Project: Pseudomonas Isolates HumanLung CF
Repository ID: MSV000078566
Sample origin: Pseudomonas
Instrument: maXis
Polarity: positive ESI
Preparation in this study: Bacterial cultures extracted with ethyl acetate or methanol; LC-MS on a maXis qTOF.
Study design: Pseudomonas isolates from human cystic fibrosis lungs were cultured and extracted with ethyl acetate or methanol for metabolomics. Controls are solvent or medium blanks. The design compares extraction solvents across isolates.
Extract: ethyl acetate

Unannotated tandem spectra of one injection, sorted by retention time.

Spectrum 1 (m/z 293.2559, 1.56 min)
{52.0651,0.06;74.9042,0.07;100.0759,0.07;107.0769,0.06;109.0355,0.09;125.9654,0.07;140.1082,0.06;142.1225,0.10;157.0187,0.06;158.1100,0.06;160.1329,1.00;161.0986,0.07;161.1353,0.13;212.9395,0.07;214.9300,0.07;223.0262,0.08;239.1659,0.07;253.8683,0.06;254.2774,0.06;273.2194,0.17;275.0768,0.06;291.2256,0.08}

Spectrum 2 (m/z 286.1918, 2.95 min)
{144.0401,0.14;159.0688,0.49;159.1199,0.13;172.0755,1.00;173.0776,0.18;174.0862,0.14;183.0664,0.19;184.0742,0.38;185.0772,0.13;186.0897,0.39;196.0736,0.13;199.0968,0.14;208.9506,0.15;210.0865,0.20;219.1686,0.14;221.0117,0.14;225.1451,0.17;228.1344,0.13;249.0068,0.14;268.1682,0.17;269.1268,0.14;270.1844,0.46}

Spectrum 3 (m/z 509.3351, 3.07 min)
{244.1678,0.05;264.1336,0.27;265.1383,0.08;266.1515,1.00;267.1545,0.22;284.1655,0.07;285.1668,0.05;506.3362,0.04}

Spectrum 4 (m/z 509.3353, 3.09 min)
{264.1341,0.14;266.1512,1.00;267.1546,0.24;284.1559,0.06}

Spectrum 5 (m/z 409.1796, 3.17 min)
{67.9237,0.95;134.9959,0.55;152.0157,0.59;185.0475,0.84;190.9645,0.77;270.1758,0.94;274.0782,0.78;277.1335,0.61;284.1528,0.69;288.1545,0.56;298.0631,0.66;300.9761,0.89;324.9126,0.77;335.1193,0.64;338.3394,0.81;341.3728,0.87;343.1755,0.73;354.3864,0.67;361.1836,0.67;363.2126,1.00;403.2784,0.63;407.1754,0.66}

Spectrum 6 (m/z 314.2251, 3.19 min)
{93.0351,0.16;158.0634,0.16;159.0683,1.00;160.0769,0.34;183.0664,0.25;186.0911,0.24;187.1076,0.18;188.0714,0.17;198.0919,0.27;202.0585,0.18;202.0840,0.17;210.0896,0.25;212.1122,0.19;228.0974,0.17;272.0924,0.16;296.2029,0.86;297.2038,0.26;297.2600,0.16;298.1426,0.68;298.2177,0.23;299.1480,0.18;312.1940,0.50}

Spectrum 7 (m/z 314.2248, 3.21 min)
{92.8816,0.23;146.0555,0.22;159.0678,0.80;160.0750,0.39;161.8219,0.22;168.0797,0.21;172.0757,0.44;183.0694,0.45;197.1255,0.23;198.0901,0.52;210.0903,0.46;211.1012,0.32;212.1009,0.21;226.8071,0.24;275.0343,0.21;294.1329,0.26;294.1795,0.41;296.2016,1.00;297.2010,0.54;298.1401,0.82;298.2093,0.29;312.2012,0.32}

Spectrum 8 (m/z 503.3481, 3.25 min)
{244.1693,1.00;245.1738,0.18;256.1657,0.06;258.1839,0.25;260.1638,0.22;261.1653,0.04}

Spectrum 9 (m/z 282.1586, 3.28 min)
{100.9076,0.38;139.0715,0.37;159.0722,0.50;170.0585,0.88;172.0764,1.00;174.0146,0.37;184.9391,0.38;185.0771,0.42;186.0854,0.60;196.0775,0.66;197.0434,0.45;199.0606,0.38;201.0818,0.37;210.0958,0.39;219.0036,0.36;220.0353,0.37;235.9430,0.36;258.0801,0.45;260.2706,0.46;273.9725,0.36;280.1380,0.39;280.1674,0.77}

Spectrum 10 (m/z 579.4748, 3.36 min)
{292.1662,0.25;293.1690,0.08;310.2710,1.00;311.2746,0.20}

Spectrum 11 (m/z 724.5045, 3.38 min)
{160.0349,0.05;196.9802,0.05;281.1456,0.06;310.2697,0.08;337.2350,0.05;353.2635,0.05;358.2735,0.06;388.4618,0.05;419.2271,0.05;420.8133,0.06;425.1384,0.05;437.1926,1.00;438.1971,0.29;439.2012,0.12;440.2063,0.04;528.2429,0.05;544.9448,0.05;556.9233,0.05;667.2029,0.05;685.6657,0.06;693.2827,0.05;705.8386,0.05}

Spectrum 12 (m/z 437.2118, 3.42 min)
{102.9989,0.24;233.0031,0.23;255.1888,0.23;280.0756,0.28;288.1948,0.22;303.1121,0.23;305.2538,0.26;316.1108,0.23;324.9481,0.23;326.2643,0.34;334.9936,0.22;342.1381,0.25;346.1496,0.24;348.9871,0.23;399.1956,0.25;400.2136,0.22;411.4135,0.24;416.1243,0.25;416.1998,1.00;417.2076,0.29;434.2185,0.31;435.2179,0.28}

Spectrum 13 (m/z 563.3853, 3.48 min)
{127.8549,0.05;217.1643,0.05;227.0285,0.06;266.0608,0.06;270.2147,0.05;272.2003,0.08;273.2090,0.05;281.1420,0.05;285.2166,0.06;289.2922,0.05;292.1666,0.84;293.1700,0.34;293.2069,0.08;294.1815,1.00;295.1866,0.13;296.1947,0.05;307.1477,0.05;311.2690,0.05;312.1821,0.06;437.1938,0.05;543.9974,0.05;547.3344,0.05}

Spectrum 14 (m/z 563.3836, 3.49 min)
{105.9272,0.06;133.1299,0.05;159.9971,0.04;168.0022,0.05;181.1760,0.05;220.0886,0.05;225.1112,0.04;271.2101,0.04;272.1990,0.06;273.1825,0.04;288.2018,0.08;292.1263,0.04;292.1669,0.74;293.1675,0.13;293.2091,0.13;294.1813,1.00;295.1817,0.16;302.2650,0.04;304.1670,0.05;310.1748,0.06;489.2393,0.05;535.8340,0.05}

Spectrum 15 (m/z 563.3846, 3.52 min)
{121.8638,0.04;183.0824,0.05;220.9454,0.05;244.7833,0.05;257.0931,0.05;272.1992,0.06;273.2036,0.06;274.6943,0.04;284.1594,0.04;292.1664,0.75;293.1692,0.10;293.2072,0.11;294.1826,1.00;295.1862,0.21;310.1761,0.08;312.1971,0.08}

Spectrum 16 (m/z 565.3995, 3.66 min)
{272.2001,0.05;292.1667,0.35;293.1699,0.14;293.2057,0.08;294.1830,1.00;295.1840,0.23;296.1961,0.11;297.1981,0.06}

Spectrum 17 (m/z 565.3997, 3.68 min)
{272.1999,0.16;292.1671,0.37;293.1721,0.12;293.2092,0.07;294.1824,1.00;295.1854,0.35;296.1977,0.12;311.1820,0.06;312.1890,0.09}

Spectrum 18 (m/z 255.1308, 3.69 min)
{83.0892,0.30;103.1322,0.37;125.0939,0.33;141.0896,0.69;153.1240,0.34;158.0576,0.34;169.0508,0.36;169.9963,0.38;170.7936,0.35;175.0650,0.69;186.0542,0.96;188.0721,0.31;197.0723,0.33;197.1517,0.96;200.0666,0.43;202.0833,0.31;209.1852,0.31;219.2157,0.33;227.0802,0.39;231.9263,0.32;252.0837,0.41;253.2173,1.00}

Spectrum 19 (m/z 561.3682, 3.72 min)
{135.9732,0.08;169.9055,0.05;182.2085,0.06;230.7582,0.06;255.0110,0.05;272.1985,0.47;273.2029,0.34;274.2050,0.05;284.1963,0.05;287.0713,0.06;288.1958,0.24;288.9385,0.07;289.1981,0.09;292.1665,0.69;293.1684,0.14;293.2094,0.15;294.1823,1.00;295.1870,0.24;296.2046,0.10;310.1794,0.06;394.4135,0.06;437.1917,0.14}

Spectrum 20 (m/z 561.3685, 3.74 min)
{177.9554,0.09;196.0403,0.08;254.7284,0.08;271.1958,0.13;272.1152,0.09;272.1382,0.11;272.2005,0.82;273.2048,0.32;288.1931,0.19;288.2883,0.08;289.2025,0.23;292.1666,0.74;293.1686,0.23;293.2069,0.27;294.1819,1.00;295.1855,0.10;310.1724,0.13;312.1876,0.13;346.3201,0.11;437.1952,0.13;472.0453,0.08;510.0113,0.10}

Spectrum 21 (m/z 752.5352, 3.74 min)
{99.0753,0.05;122.8697,0.05;158.0127,0.04;198.2500,0.04;236.9620,0.06;242.9255,0.06;319.2068,0.05;329.8914,0.04;332.2118,0.05;332.7306,0.04;337.2365,0.11;338.2324,0.08;338.3081,0.05;437.1227,0.06;437.1925,1.00;438.1955,0.28;439.1955,0.10;454.1576,0.05;638.0753,0.04;638.1758,0.04;643.0101,0.05;702.7446,0.04}

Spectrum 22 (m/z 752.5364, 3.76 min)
{132.9877,0.06;134.0199,0.05;172.9378,0.04;309.9861,0.05;336.2349,0.04;337.2376,0.13;338.2464,0.05;363.0156,0.04;400.2198,0.05;413.3170,0.05;437.1944,1.00;438.1913,0.31;439.2000,0.08;439.3304,0.06;453.1624,0.05;485.1203,0.04;617.1814,0.04;678.0706,0.04}

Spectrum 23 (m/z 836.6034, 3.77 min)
{292.1666,0.25;293.1692,0.07;294.1821,1.00;295.1854,0.25;312.1945,0.05;563.3617,0.22;564.3670,0.13;565.3728,0.31;566.3790,0.12}

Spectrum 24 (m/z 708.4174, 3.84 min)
{137.0168,0.05;296.2034,0.05;298.2161,0.19;299.2210,0.04;437.1920,1.00;438.1942,0.17;439.2030,0.06}

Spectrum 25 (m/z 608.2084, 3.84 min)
{174.2221,0.07;263.0449,0.06;294.1819,0.23;295.1892,0.10;296.1972,0.05;313.2079,0.06;316.3268,0.08;330.0213,0.06;337.9002,0.06;338.3036,1.00;339.3058,0.30;348.1774,0.06;349.0245,0.14;350.0343,0.06;357.9721,0.06;368.1890,0.06;390.0593,0.06;441.2211,0.06;501.7145,0.06;504.1820,0.08;536.1880,0.06;562.1942,0.07}

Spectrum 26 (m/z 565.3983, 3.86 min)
{57.9889,0.07;91.0517,0.08;118.9189,0.07;156.1499,0.09;158.0576,0.07;184.0729,0.07;217.2260,0.08;265.0268,0.07;270.1840,0.16;270.2346,0.08;270.9480,0.09;271.2134,0.10;272.2006,0.77;273.2003,0.13;293.1712,0.07;294.1823,0.27;295.2085,0.07;296.1992,0.12;297.2495,0.09;298.2160,1.00;299.2344,0.16;338.2991,0.07}

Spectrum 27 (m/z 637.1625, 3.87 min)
{175.0622,0.13;188.0641,0.08;260.1643,0.24;261.1680,0.08;274.9369,0.07;276.9303,0.35;293.9459,0.08;294.9415,0.25;307.0122,0.08;318.1912,0.07;320.1946,0.25;320.9965,0.08;333.9873,0.08;338.3032,1.00;339.3059,0.27;403.4704,0.06;459.1092,0.07;536.0895,0.28;537.0901,0.11;538.0916,0.10;635.1326,0.18;635.1918,0.07}

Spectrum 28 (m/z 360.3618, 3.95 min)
{62.9481,0.42;150.1132,0.36;158.9595,0.37;171.8510,0.45;186.0204,0.53;215.0586,0.50;221.1437,0.48;222.8037,0.37;226.9418,0.43;235.1676,0.40;245.1478,0.41;251.0298,0.44;278.7621,0.38;296.1049,0.36;299.2183,0.47;299.3147,0.36;302.9087,0.37;313.2100,0.39;320.1945,1.00;321.2006,0.46;343.6594,0.57;358.2377,0.48}

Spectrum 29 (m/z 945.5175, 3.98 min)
{277.2661,0.07;281.1291,0.07;313.2207,0.08;383.0576,0.07;464.1722,0.09;470.7841,0.07;508.1126,0.08;542.1296,0.07;628.1511,0.07;630.1642,1.00;630.8389,0.09;631.1671,0.28;632.1581,0.18;648.1709,0.15;649.1733,0.19;653.9439,0.08;688.2944,0.08;747.3885,0.10;843.4096,0.07;864.2164,0.07;943.9843,0.11;945.5040,0.11}

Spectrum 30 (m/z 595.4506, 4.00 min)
{296.1995,0.12;298.2164,1.00;299.2199,0.30;300.2195,0.04}

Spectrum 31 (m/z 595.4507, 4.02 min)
{296.2008,0.10;298.2160,1.00;299.2216,0.24;300.2231,0.04;338.2991,0.04}

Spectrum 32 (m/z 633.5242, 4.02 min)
{260.1624,0.05;276.9333,0.11;289.0076,0.05;294.9385,0.17;300.0036,0.04;318.1863,0.05;320.1979,0.34;321.1996,0.05;332.9086,0.04;335.2614,0.05;337.1031,0.05;338.3019,1.00;339.3055,0.21;415.1115,0.05;492.1042,0.07;536.0863,0.07;537.0928,0.05;630.1672,0.04;631.1668,0.05}

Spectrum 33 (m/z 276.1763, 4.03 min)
{132.0441,0.04;146.0579,0.07;147.0642,0.06;161.0736,0.05;174.0516,0.04;175.0627,0.13;176.0603,0.07;178.0510,0.05;178.0722,0.06;188.0743,0.07;189.0770,0.04;191.0563,0.11;196.9161,0.04;205.0646,0.04;214.9507,0.05;232.1709,0.05;237.0540,0.05;240.1026,0.05;254.0748,0.05;273.2070,0.09;274.1422,0.23;274.1799,1.00}

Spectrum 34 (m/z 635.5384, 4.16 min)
{260.1660,0.05;276.9307,0.04;294.9409,0.06;320.1982,0.18;321.2058,0.06;338.3036,1.00;339.3042,0.24;536.0938,0.05}

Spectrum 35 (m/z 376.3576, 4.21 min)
{97.0108,0.20;176.0233,0.21;202.0869,0.22;212.0669,0.21;212.8760,0.28;233.0916,0.24;266.7108,0.31;270.2152,0.21;272.1418,0.25;284.2903,0.51;288.1919,0.26;318.1842,0.33;320.1964,1.00;325.9968,0.21;334.1769,0.21;347.0425,0.22;353.0434,0.27;363.2205,0.22;373.2703,0.37;374.1385,0.23;374.1859,0.31;374.3008,0.21}

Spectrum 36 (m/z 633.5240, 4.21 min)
{220.8537,0.05;245.9836,0.05;253.9449,0.05;260.1617,0.12;261.1721,0.06;270.2774,0.05;276.9309,0.08;293.9352,0.06;294.9415,0.09;318.1794,0.10;320.1969,0.29;321.2000,0.08;331.1143,0.06;333.9860,0.08;338.3039,1.00;339.3038,0.19;352.0086,0.05;415.1125,0.07;459.1362,0.05;536.0875,0.10;578.8611,0.06;631.1796,0.07}

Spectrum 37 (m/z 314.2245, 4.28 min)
{132.0440,0.07;158.0613,0.11;159.0668,0.33;160.0727,0.12;172.0746,0.28;174.0915,0.04;175.0638,0.16;184.0732,0.05;185.0854,0.09;186.0891,0.08;188.0706,0.06;198.0886,0.06;200.1032,0.06;201.8972,0.04;270.2765,0.06;312.1945,0.19;312.2321,1.00}

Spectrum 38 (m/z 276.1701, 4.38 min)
{77.0181,0.11;147.0660,0.08;149.1446,0.09;161.0786,0.08;161.0988,0.11;175.0643,0.18;176.0667,0.14;179.9729,0.09;180.9244,0.09;188.0696,0.20;191.0580,0.08;214.9857,0.11;228.1007,0.09;232.1598,0.09;237.8634,0.09;243.2233,0.08;254.9507,0.10;256.0957,0.08;264.1175,0.08;273.3441,0.08;274.1424,0.25;274.1784,1.00}

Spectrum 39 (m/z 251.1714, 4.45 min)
{120.0411,0.52;120.0760,0.51;125.0961,0.53;128.1070,0.64;143.0509,0.66;149.0254,0.57;155.1421,0.65;163.0796,0.52;169.1203,0.57;181.0581,0.53;188.0175,0.51;191.1404,1.00;193.0818,0.62;197.1576,0.70;201.1035,0.60;204.0827,0.49;215.1868,0.58;229.0748,0.56;231.1391,0.55;234.1952,0.65;249.1470,0.69;249.1826,0.56}

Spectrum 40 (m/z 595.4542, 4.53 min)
{135.0004,0.08;153.1264,0.08;172.0753,0.10;235.1034,0.08;250.9792,0.08;254.9029,0.11;264.1399,0.08;296.2030,0.09;298.2151,1.00;299.2198,0.30;300.2310,0.51;301.2328,0.14;315.2165,0.10;320.1920,0.09;361.1676,0.15;364.1457,0.09;431.2148,0.12;436.8853,0.08;509.1777,0.08;510.1876,0.08;514.0853,0.09;529.8169,0.09}

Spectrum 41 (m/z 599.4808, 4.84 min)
{125.9274,0.10;205.8257,0.09;226.9565,0.10;229.0987,0.10;265.1755,0.08;283.8339,0.08;291.0999,0.09;298.1657,0.08;298.2154,0.60;299.2151,0.08;299.9029,0.08;300.2318,1.00;301.2314,0.38;302.2423,0.08;317.2366,0.08;317.8358,0.07;341.9534,0.08;354.9068,0.11;376.3499,0.08;456.1818,0.08;493.2162,0.08;596.3959,0.08}

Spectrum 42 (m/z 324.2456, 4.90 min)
{94.9078,0.18;117.1530,0.22;158.1678,0.20;159.0663,0.56;160.0761,0.33;163.1508,0.23;171.0591,0.19;172.0745,0.56;182.0985,0.18;183.0668,0.27;184.0748,1.00;185.0818,0.56;198.0927,0.54;199.1010,0.44;206.0031,0.22;212.1111,0.18;224.1153,0.25;225.1172,0.32;265.7821,0.18;278.2077,0.19;285.2786,0.26;322.2143,0.75}

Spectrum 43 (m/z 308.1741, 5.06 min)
{104.0476,0.20;139.9295,0.20;158.0602,0.22;159.0685,0.46;173.0844,0.22;176.9404,0.19;183.0672,0.41;184.0767,1.00;185.0846,0.28;186.0902,0.52;196.0740,0.33;198.0891,0.32;210.0909,0.41;211.0934,0.18;212.1106,0.20;223.1513,0.18;224.1061,0.18;225.1203,0.23;238.1212,0.23;249.9781,0.20;267.8328,0.20;306.1529,0.31}

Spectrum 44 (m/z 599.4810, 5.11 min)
{93.0657,0.07;120.9869,0.08;137.0612,0.06;140.9409,0.07;146.8356,0.06;159.0699,0.07;184.0637,0.06;235.9036,0.08;298.0872,0.08;298.2140,0.35;298.3174,0.06;299.8300,0.08;300.2302,1.00;301.2357,0.31;314.2074,0.11;322.2070,0.06;324.2065,0.07;346.2277,0.08;395.8494,0.06;399.2451,0.08;509.8317,0.07;514.2393,0.06}

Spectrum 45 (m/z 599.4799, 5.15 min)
{135.0005,0.07;187.9958,0.10;204.1539,0.09;241.2075,0.08;256.9689,0.07;270.9743,0.08;275.3445,0.08;296.8621,0.07;298.1593,0.08;298.2166,0.49;299.2198,0.14;300.2303,1.00;301.0832,0.09;301.2309,0.51;302.2513,0.09;314.2038,0.08;327.2327,0.07;410.8653,0.09;415.9787,0.08;517.3254,0.08;526.7672,0.08;540.9766,0.10}

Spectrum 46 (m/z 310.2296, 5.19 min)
{52.0064,0.70;88.1217,0.68;146.0585,0.90;159.0686,0.97;172.0760,0.75;173.1001,0.65;174.0516,0.95;175.0596,0.66;182.0717,0.76;186.0891,0.76;198.0905,0.97;199.0612,0.91;205.0875,0.70;210.0925,0.70;210.2108,0.67;220.8923,0.70;223.9546,0.81;230.9730,0.67;242.1447,0.68;260.1265,0.80;261.9073,0.73;308.1646,1.00}

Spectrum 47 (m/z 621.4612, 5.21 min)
{104.9955,0.08;133.0221,0.08;157.1111,0.08;200.8555,0.09;298.2155,0.36;299.2176,0.23;300.2287,0.36;320.1944,0.30;322.2133,1.00;323.2191,0.22;324.2333,0.33;325.0238,0.08;325.2339,0.20;326.2463,0.53;327.2511,0.17;348.2231,0.16;394.3203,0.08;406.9226,0.08;484.3712,0.10;516.7645,0.09;556.7405,0.09;605.0525,0.08}

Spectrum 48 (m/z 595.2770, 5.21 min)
{94.9272,0.08;111.0497,0.09;269.2054,0.08;270.1889,0.07;271.0759,0.09;283.7573,0.09;293.2157,0.08;296.1358,0.08;298.2156,1.00;299.1083,0.08;299.2201,0.17;300.2317,0.87;301.2347,0.15;320.2085,0.09;374.9007,0.10;425.2494,0.08;426.8634,0.08;439.2177,0.08;525.2751,0.09;548.0056,0.10;554.8924,0.08;591.7608,0.09}

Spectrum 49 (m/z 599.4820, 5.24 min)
{169.0119,0.06;173.9884,0.05;230.0876,0.04;245.7585,0.04;298.2162,0.31;299.2190,0.11;300.2318,1.00;301.2343,0.19;322.2117,0.06;323.2222,0.04;326.2442,0.08;327.1828,0.05}

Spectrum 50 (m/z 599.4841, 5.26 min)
{228.9420,0.04;280.1852,0.04;284.1992,0.04;298.2176,0.20;299.2220,0.09;300.2320,1.00;301.2331,0.31;302.2369,0.05;442.9316,0.05}

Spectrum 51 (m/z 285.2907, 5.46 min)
{71.0716,0.06;117.1271,0.06;128.1049,0.07;145.9665,0.07;146.0591,0.14;159.8035,0.07;162.0521,0.09;174.0527,0.17;175.0620,1.00;176.0717,0.14;186.0544,0.71;187.0595,0.16;188.0702,0.35;189.0791,0.13;197.0026,0.06;201.0767,0.15;202.0878,0.16;213.2418,0.07;225.7744,0.07;265.8405,0.06;281.0056,0.07;282.1307,0.06}

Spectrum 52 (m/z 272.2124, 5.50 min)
{59.9183,0.16;126.9949,0.23;135.0029,0.24;145.0665,0.18;146.0570,0.23;159.0654,0.36;172.0743,0.28;175.0621,0.29;177.0833,0.19;184.0726,0.26;186.0908,0.15;188.0701,0.18;191.0575,0.26;236.1145,0.18;236.8917,0.19;247.1644,0.16;248.9003,0.16;257.1440,0.29;260.9807,0.17;265.1759,0.17;270.1863,1.00;270.2632,0.17}

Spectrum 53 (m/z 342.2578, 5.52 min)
{131.1174,0.64;148.0604,0.48;158.0576,0.43;159.0681,0.49;173.0779,0.52;184.0717,0.71;184.9419,0.39;186.0529,0.46;188.0744,0.42;244.9048,0.38;246.9265,0.37;254.1539,0.38;278.1876,0.40;284.9347,0.47;298.9705,0.41;299.1605,1.00;300.1622,0.58;300.1964,0.47;310.7044,0.51;327.2026,0.53;340.1744,0.37;340.2299,0.48}

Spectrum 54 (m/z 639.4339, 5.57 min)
{135.0051,0.64;136.0056,0.74;242.2962,0.75;259.1164,0.66;262.9900,0.60;296.3307,0.62;308.2542,0.81;310.0488,0.64;315.1353,0.58;323.3220,0.60;326.2543,1.00;348.2368,0.89;349.0198,0.90;363.2972,0.74;463.1907,0.63;503.7443,0.58;577.1191,0.63;588.4205,0.63;601.8652,0.73;636.2068,0.81;637.2077,0.71;637.2961,0.60}

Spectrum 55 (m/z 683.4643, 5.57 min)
{194.9941,0.48;215.0999,0.53;306.1549,0.53;309.1561,0.41;310.1784,0.43;315.1000,0.49;341.8506,0.55;357.1482,0.55;360.1928,0.45;361.2773,0.45;363.2982,1.00;364.3002,0.79;389.3209,0.44;399.0580,0.42;506.8218,0.46;516.6600,0.65;544.1693,0.45;597.3133,0.56;598.3317,0.41;640.3284,0.42;656.9333,0.53;680.9742,0.48}

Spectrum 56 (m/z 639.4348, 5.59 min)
{129.9853,0.44;271.1217,0.54;290.9612,0.46;298.2452,0.45;311.2027,0.54;325.2032,0.60;325.2318,0.46;326.2448,0.90;351.0273,0.46;352.2062,0.51;353.1801,0.55;353.8885,0.45;363.3010,1.00;365.1247,0.70;368.0404,0.44;467.9434,0.45;503.1108,0.48;524.1630,0.57;573.7214,0.46;591.8575,0.49;636.2142,0.72;637.3820,0.50}

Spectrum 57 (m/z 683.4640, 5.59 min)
{134.9982,0.31;174.9452,0.50;186.9878,0.31;202.9702,0.32;226.9449,0.29;243.1240,0.40;262.1069,0.40;291.9088,0.31;307.1437,0.59;348.2482,0.34;350.1853,0.32;361.2436,0.35;363.3001,1.00;390.3072,0.31;404.7341,0.31;426.9209,0.32;427.7229,0.33;458.3735,0.34;551.8781,0.31;573.0973,0.31;679.5168,0.34;681.3383,0.35}

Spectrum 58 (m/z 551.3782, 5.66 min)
{135.0076,0.72;171.0618,0.62;175.0611,0.68;212.9485,0.73;224.1184,0.78;281.1758,0.65;296.1222,0.65;342.8892,0.60;376.2387,0.81;395.9168,0.62;423.1146,0.87;425.2372,0.69;451.7569,0.69;454.1112,0.63;491.2097,0.65;513.2293,0.65;518.0046,0.71;522.1108,1.00;528.0011,0.68;531.3851,0.88;548.8025,0.65;549.2872,0.63}

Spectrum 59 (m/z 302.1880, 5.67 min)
{121.8552,0.06;130.0683,0.07;147.0671,0.06;150.9946,0.09;158.0653,0.07;159.0709,0.07;160.0728,0.06;171.1008,0.06;172.0748,0.09;174.0533,0.07;177.0754,0.07;186.0480,0.06;188.0914,0.07;214.0886,0.05;216.9711,0.07;256.1627,0.05;257.1412,0.06;260.1587,0.06;260.1956,0.06;284.1664,0.05;300.1949,0.33;300.2322,1.00}

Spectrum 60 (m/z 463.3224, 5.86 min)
{65.8926,0.78;132.9876,0.85;156.0748,0.69;199.0970,0.82;204.9421,0.85;215.0878,0.65;243.0278,0.83;245.2101,0.70;252.2291,1.00;291.1614,0.65;310.3819,0.78;313.0446,0.70;328.1771,0.76;333.9984,0.78;337.1255,0.74;365.1680,0.74;377.2022,0.85;417.0140,0.74;419.1824,0.80;421.1931,0.82;442.1873,0.76;460.4034,0.82}
